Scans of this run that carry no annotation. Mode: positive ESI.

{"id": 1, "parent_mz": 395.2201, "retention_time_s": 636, "peak_mz": [158.9962,173.0099,177.0054,203.0237,331.1815,349.1912,351.1820,367.2009,368.2037,369.1945], "RelativeIntensity": [40,38,49,40,45,100,31,94,59,42]}

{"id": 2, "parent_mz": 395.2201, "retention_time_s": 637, "peak_mz": [170.9956,177.0061,184.0731,189.0056,262.2534,349.1906,351.1863,367.1983,369.1968,372.2032], "RelativeIntensity": [21,21,63,26,60,43,26,100,63,25]}

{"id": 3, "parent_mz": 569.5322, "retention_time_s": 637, "peak_mz": [75.0240,118.0846,121.1004,164.0765,195.1040,239.2377,313.2960,441.3905,567.2538,569.5354], "RelativeIntensity": [7,6,5,6,5,6,8,6,8,100]}

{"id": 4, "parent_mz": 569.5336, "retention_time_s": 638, "peak_mz": [95.0151,95.0472,177.0042,211.1013,211.1659,308.9059,342.9984,547.3003,567.3522,569.5380], "RelativeIntensity": [14,18,15,14,15,15,16,13,20,100]}

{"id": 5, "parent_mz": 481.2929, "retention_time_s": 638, "peak_mz": [83.0902,136.1239,198.0833,203.1313,261.1866,371.2174,463.2751,464.2908,478.2704,481.2916], "RelativeIntensity": [12,11,12,11,14,14,21,15,11,100]}

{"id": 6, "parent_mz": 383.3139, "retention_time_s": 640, "peak_mz": [129.0558,179.0621,184.0737,233.1177,287.1686,329.1685,338.3520,366.3675,381.3266,383.3144], "RelativeIntensity": [3,3,6,3,3,11,5,3,4,100]}

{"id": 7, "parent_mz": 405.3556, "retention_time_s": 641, "peak_mz": [86.0993,89.0584,96.0951,111.1201,184.0733,185.0725,195.1237,262.2549,264.2708,403.3181], "RelativeIntensity": [14,10,6,11,100,6,17,14,6,10]}

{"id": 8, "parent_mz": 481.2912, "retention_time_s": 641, "peak_mz": [157.1027,228.9178,348.0344,369.2348,403.9551,478.3059,479.2528,479.3328,479.7704,481.2947], "RelativeIntensity": [8,8,8,12,15,8,9,9,8,100]}

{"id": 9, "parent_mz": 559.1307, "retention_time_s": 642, "peak_mz": [223.0637,224.0612,225.0601,301.0619,356.0729,357.0661,372.1018,373.0987,374.1065,559.1328], "RelativeIntensity": [8,5,7,4,4,6,4,10,4,100]}

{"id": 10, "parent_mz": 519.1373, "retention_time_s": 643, "peak_mz": [149.0452,167.0562,225.0461,281.0510,299.0627,300.0604,326.9647,344.9756,415.0315,503.1108], "RelativeIntensity": [25,28,16,27,100,25,16,13,14,15]}

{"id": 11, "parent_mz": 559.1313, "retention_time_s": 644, "peak_mz": [223.0645,225.0443,227.0411,299.0642,301.0585,357.0689,372.1029,373.1002,374.0984,559.1322], "RelativeIntensity": [6,6,4,4,4,6,4,10,5,100]}

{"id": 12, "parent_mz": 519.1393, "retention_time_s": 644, "peak_mz": [149.0452,167.0552,225.0429,281.0493,299.0633,300.0618,344.9775,359.0298,415.0380,503.1018], "RelativeIntensity": [15,28,9,13,100,35,12,12,18,13]}

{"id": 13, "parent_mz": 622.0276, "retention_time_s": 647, "peak_mz": [207.9519,227.9245,229.9197,269.9364,287.9468,289.9419,329.9610,475.9940,540.0062,622.0284], "RelativeIntensity": [3,4,3,4,4,3,3,4,12,100]}

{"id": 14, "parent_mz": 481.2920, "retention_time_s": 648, "peak_mz": [297.0773,421.2731,434.4075,439.2869,463.2774,463.4193,478.2795,479.2849,479.3400,481.2939], "RelativeIntensity": [13,9,9,11,15,10,11,10,11,100]}

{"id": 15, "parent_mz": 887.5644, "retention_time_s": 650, "peak_mz": [97.1001,184.0732,283.0186,341.3087,627.4709,627.5407,628.5389,629.5535,883.6234,885.5391], "RelativeIntensity": [16,40,20,27,11,100,57,24,19,27]}

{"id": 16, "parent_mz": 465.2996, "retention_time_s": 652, "peak_mz": [107.0874,149.0222,155.1018,167.0878,233.1515,261.1477,388.7556,460.1623,463.3388,465.2984], "RelativeIntensity": [10,12,8,8,13,13,8,8,19,100]}

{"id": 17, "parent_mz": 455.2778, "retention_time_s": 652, "peak_mz": [109.1022,112.9459,123.0396,209.1552,216.1017,295.1507,315.1648,365.2260,453.2260,455.2758], "RelativeIntensity": [9,8,8,9,8,9,9,9,17,100]}

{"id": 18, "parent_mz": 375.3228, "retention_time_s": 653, "peak_mz": [77.0074,95.0164,107.0836,135.0606,165.0909,242.0063,329.9044,331.3039,332.3024,375.3241], "RelativeIntensity": [7,7,6,6,8,7,7,26,17,100]}

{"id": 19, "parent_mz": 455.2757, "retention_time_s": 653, "peak_mz": [141.0944,147.0695,158.9604,189.0203,197.0868,280.9697,281.2542,315.1573,316.1557,389.3700], "RelativeIntensity": [72,44,40,100,42,48,55,45,61,50]}

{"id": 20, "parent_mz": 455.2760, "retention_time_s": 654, "peak_mz": [110.1068,119.0836,149.0213,163.1467,315.1270,341.3126,384.7854,437.8076,447.2879,455.2767], "RelativeIntensity": [8,8,7,7,10,9,10,8,9,100]}

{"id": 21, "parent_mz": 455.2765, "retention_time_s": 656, "peak_mz": [142.1367,174.9914,184.0742,215.0347,352.2962,425.2928,435.2953,436.7932,453.3473,455.2798], "RelativeIntensity": [8,6,10,6,7,7,6,8,10,100]}

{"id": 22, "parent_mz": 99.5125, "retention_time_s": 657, "peak_mz": [79.0003,82.0657,87.0066,88.0054,88.0242,89.0020,91.0082,93.0030,97.0100,98.0072], "RelativeIntensity": [19,7,7,19,7,5,5,6,100,5]}

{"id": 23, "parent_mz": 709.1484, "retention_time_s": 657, "peak_mz": [184.0701,225.0359,299.0739,355.0707,357.0573,371.1078,374.1017,705.5118,706.5067,709.1485], "RelativeIntensity": [12,11,16,10,12,10,9,23,38,100]}

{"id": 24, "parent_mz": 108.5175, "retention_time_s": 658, "peak_mz": [88.0057,97.0093,98.0139,103.9497], "RelativeIntensity": [19,100,46,13]}

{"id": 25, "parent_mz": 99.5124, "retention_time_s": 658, "peak_mz": [79.9972,83.9959,88.0035,89.0024,92.9996,97.0111,98.0080], "RelativeIntensity": [7,5,72,14,6,100,21]}

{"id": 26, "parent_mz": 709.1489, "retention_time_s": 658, "peak_mz": [225.0442,227.0451,299.0632,356.0661,357.0642,373.0962,705.5096,706.5130,707.5115,709.1557], "RelativeIntensity": [12,9,9,8,10,8,34,17,10,100]}

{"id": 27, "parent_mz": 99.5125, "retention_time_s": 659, "peak_mz": [79.0003,80.9736,88.0038,89.0018,91.0039,97.0095,98.0046], "RelativeIntensity": [20,4,22,9,3,100,8]}

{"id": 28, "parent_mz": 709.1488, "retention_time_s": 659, "peak_mz": [125.0029,184.0704,301.0594,358.0650,373.1078,458.3132,705.5086,706.5154,707.5124,709.1479], "RelativeIntensity": [7,41,8,15,13,8,40,22,15,100]}

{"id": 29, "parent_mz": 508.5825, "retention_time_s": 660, "peak_mz": [113.0642,171.1159,175.1318,396.2390,447.2857,459.3449,505.3982,506.3539,506.5685,508.5834], "RelativeIntensity": [5,4,4,5,4,5,5,5,6,100]}

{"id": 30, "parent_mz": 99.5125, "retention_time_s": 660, "peak_mz": [78.9981,88.0044,89.0021,97.0089,98.0069], "RelativeIntensity": [9,50,28,100,13]}

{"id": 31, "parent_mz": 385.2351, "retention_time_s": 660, "peak_mz": [85.0653,100.0316,141.0572,149.0149,184.0761,338.3477,341.8431,351.8335,369.3119,385.2350], "RelativeIntensity": [5,5,5,6,11,7,6,7,6,100]}

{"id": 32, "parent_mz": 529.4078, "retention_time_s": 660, "peak_mz": [181.1231,224.8883,263.8723,275.0204,309.1628,468.2859,470.2358,490.7875,527.3878,529.4092], "RelativeIntensity": [4,4,5,4,6,4,5,4,4,100]}

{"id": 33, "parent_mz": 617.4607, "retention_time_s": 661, "peak_mz": [137.0953,237.1077,244.9216,245.9365,270.9128,311.9534,331.9528,362.4026,477.9860,617.4614], "RelativeIntensity": [3,3,3,3,3,4,3,4,3,100]}

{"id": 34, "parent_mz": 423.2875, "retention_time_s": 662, "peak_mz": [138.1270,166.1257,184.0736,184.1359,241.1832,242.2854,274.2216,385.2344,408.3840,423.2882], "RelativeIntensity": [11,10,34,10,9,25,7,10,62,100]}

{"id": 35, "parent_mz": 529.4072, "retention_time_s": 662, "peak_mz": [97.0669,99.0437,135.0807,239.0962,303.2584,308.3599,341.0666,527.3598,527.3941,529.4046], "RelativeIntensity": [3,4,3,4,3,4,3,3,7,100]}

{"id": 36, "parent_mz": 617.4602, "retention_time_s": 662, "peak_mz": [212.9152,285.9557,329.9517,393.9784,475.9824,540.0048,558.0028,597.4316,615.4585,617.4626], "RelativeIntensity": [8,5,5,8,5,13,6,4,5,100]}

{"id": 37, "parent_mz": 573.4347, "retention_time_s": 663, "peak_mz": [163.9179,175.0779,183.1369,257.0699,422.3108,461.1347,464.7354,508.9066,569.1345,573.4360], "RelativeIntensity": [3,3,3,3,3,3,3,3,3,100]}

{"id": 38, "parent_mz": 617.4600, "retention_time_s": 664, "peak_mz": [186.9620,246.9206,289.9458,311.9446,352.9430,455.9789,475.9959,477.9896,540.0029,617.4583], "RelativeIntensity": [11,11,17,13,10,12,15,9,23,100]}

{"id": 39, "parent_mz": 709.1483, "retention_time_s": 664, "peak_mz": [223.0661,225.0443,283.0290,299.0619,300.0674,301.0548,355.0749,356.0669,357.0652,709.1477], "RelativeIntensity": [6,12,5,9,5,5,5,6,11,100]}

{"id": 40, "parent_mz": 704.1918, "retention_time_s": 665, "peak_mz": [184.0745,223.0630,225.0443,285.0095,299.0603,355.0705,356.0719,371.1020,372.1045,429.0881], "RelativeIntensity": [41,85,57,50,100,86,40,93,29,49]}

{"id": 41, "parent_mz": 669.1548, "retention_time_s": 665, "peak_mz": [91.0570,207.0298,223.0643,281.0494,297.0829,299.0611,355.0728,356.0709,357.0722,371.0992], "RelativeIntensity": [31,29,41,30,25,81,100,58,29,93]}

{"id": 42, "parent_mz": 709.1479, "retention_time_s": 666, "peak_mz": [184.0721,223.0621,224.0654,225.0441,283.0481,285.0154,286.0123,299.0592,360.0330,709.1490], "RelativeIntensity": [5,5,4,8,4,4,5,6,4,100]}

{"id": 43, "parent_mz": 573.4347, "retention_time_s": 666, "peak_mz": [89.0642,165.1268,216.0395,240.0911,408.7538,419.3219,492.3596,520.3755,553.4715,573.4307], "RelativeIntensity": [5,4,4,4,4,4,4,4,4,100]}

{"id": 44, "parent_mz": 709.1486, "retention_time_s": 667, "peak_mz": [153.0136,161.0451,223.0610,285.0107,287.0109,301.0531,357.0695,373.0956,506.3588,709.1478], "RelativeIntensity": [4,4,7,7,4,6,7,5,4,100]}

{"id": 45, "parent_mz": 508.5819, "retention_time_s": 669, "peak_mz": [123.0779,151.0724,169.9745,181.0856,212.2012,213.1237,286.2207,301.1047,489.3038,508.5843], "RelativeIntensity": [3,3,3,3,3,3,4,3,5,100]}

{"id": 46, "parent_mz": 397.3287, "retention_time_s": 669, "peak_mz": [99.0459,123.1156,153.0591,162.9099,184.0714,301.9837,365.1106,379.3166,395.2313,397.3313], "RelativeIntensity": [5,8,6,6,8,7,6,9,5,100]}

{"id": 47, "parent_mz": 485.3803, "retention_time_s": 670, "peak_mz": [98.9816,121.0603,184.0738,239.1138,265.0641,321.1185,377.1901,433.2522,441.3105,485.3815], "RelativeIntensity": [4,4,6,4,13,9,5,7,4,100]}

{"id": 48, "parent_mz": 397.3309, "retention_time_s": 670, "peak_mz": [156.9801,158.9968,174.9988,184.0726,196.9736,251.2577,272.0604,379.3082,395.2961,397.3290], "RelativeIntensity": [5,5,7,14,6,5,5,7,6,100]}

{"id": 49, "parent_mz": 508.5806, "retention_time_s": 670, "peak_mz": [181.1584,184.0849,241.2233,251.1332,335.1534,447.3021,486.2607,505.3284,506.3717,508.5830], "RelativeIntensity": [3,3,2,2,2,2,2,2,5,100]}

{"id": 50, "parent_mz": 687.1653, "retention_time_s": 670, "peak_mz": [223.0630,224.0629,225.0453,266.9994,281.0515,285.0142,299.0630,300.0641,355.0723,371.0999], "RelativeIntensity": [80,23,40,26,22,48,32,21,100,63]}

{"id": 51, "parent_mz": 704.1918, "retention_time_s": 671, "peak_mz": [184.0734,223.0634,225.0438,285.0103,297.0854,299.0638,355.0697,356.0692,371.1008,429.0910], "RelativeIntensity": [46,42,34,24,22,51,100,25,51,23]}

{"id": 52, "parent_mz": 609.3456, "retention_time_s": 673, "peak_mz": [155.0889,184.0705,213.1596,327.9703,497.2376,537.3538,588.3764,606.3976,607.3028,609.3425], "RelativeIntensity": [9,8,8,9,10,9,8,10,18,100]}

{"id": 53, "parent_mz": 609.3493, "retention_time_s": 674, "peak_mz": [123.1200,145.1061,257.0788,272.8704,293.1104,307.2394,355.0594,359.0258,607.3266,609.3477], "RelativeIntensity": [8,8,12,8,9,10,9,10,16,100]}

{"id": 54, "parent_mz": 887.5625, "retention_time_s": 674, "peak_mz": [184.0739,283.0201,284.0013,286.0012,341.3031,627.5352,628.5331,629.5404,630.5495,885.5594], "RelativeIntensity": [39,60,22,14,27,100,56,28,17,22]}

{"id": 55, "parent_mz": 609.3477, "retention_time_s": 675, "peak_mz": [109.1024,135.1149,210.0758,271.1200,293.1024,300.0189,490.4312,507.3643,606.3837,609.3501], "RelativeIntensity": [12,18,14,15,27,11,11,14,10,100]}

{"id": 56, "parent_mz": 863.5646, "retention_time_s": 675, "peak_mz": [125.0004,184.0732,268.0188,283.0141,283.9935,603.5348,604.5334,605.5630,860.1599,860.6456], "RelativeIntensity": [14,46,13,23,17,100,57,13,17,14]}

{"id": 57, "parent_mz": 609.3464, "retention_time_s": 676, "peak_mz": [151.0223,162.9120,225.0400,233.1540,269.0269,371.1279,493.1830,547.4955,607.3112,609.3461], "RelativeIntensity": [8,9,18,9,8,8,8,9,16,100]}

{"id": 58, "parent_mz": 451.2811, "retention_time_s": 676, "peak_mz": [107.0892,183.0640,184.0727,235.0565,348.2762,379.1809,395.2195,396.2188,449.7058,451.2786], "RelativeIntensity": [10,9,13,9,9,11,16,10,9,100]}

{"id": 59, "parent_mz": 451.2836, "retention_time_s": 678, "peak_mz": [162.1024,203.1756,375.6591,395.2181,396.2266,411.2719,426.1812,436.3290,449.1951,451.2843], "RelativeIntensity": [9,9,11,15,15,9,9,9,9,100]}

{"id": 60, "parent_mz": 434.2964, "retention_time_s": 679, "peak_mz": [133.0791,165.1006,183.0470,184.0719,185.0132,209.0719,213.0184,398.2712,410.7327,423.7931], "RelativeIntensity": [16,14,14,100,14,23,14,19,14,19]}

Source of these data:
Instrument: maXis 4G
Sample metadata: run type: blank
Project: Nobel twin study blood plasma
Keywords: blood, serum, twins, NAFLD, Cirrhosis
MassIVE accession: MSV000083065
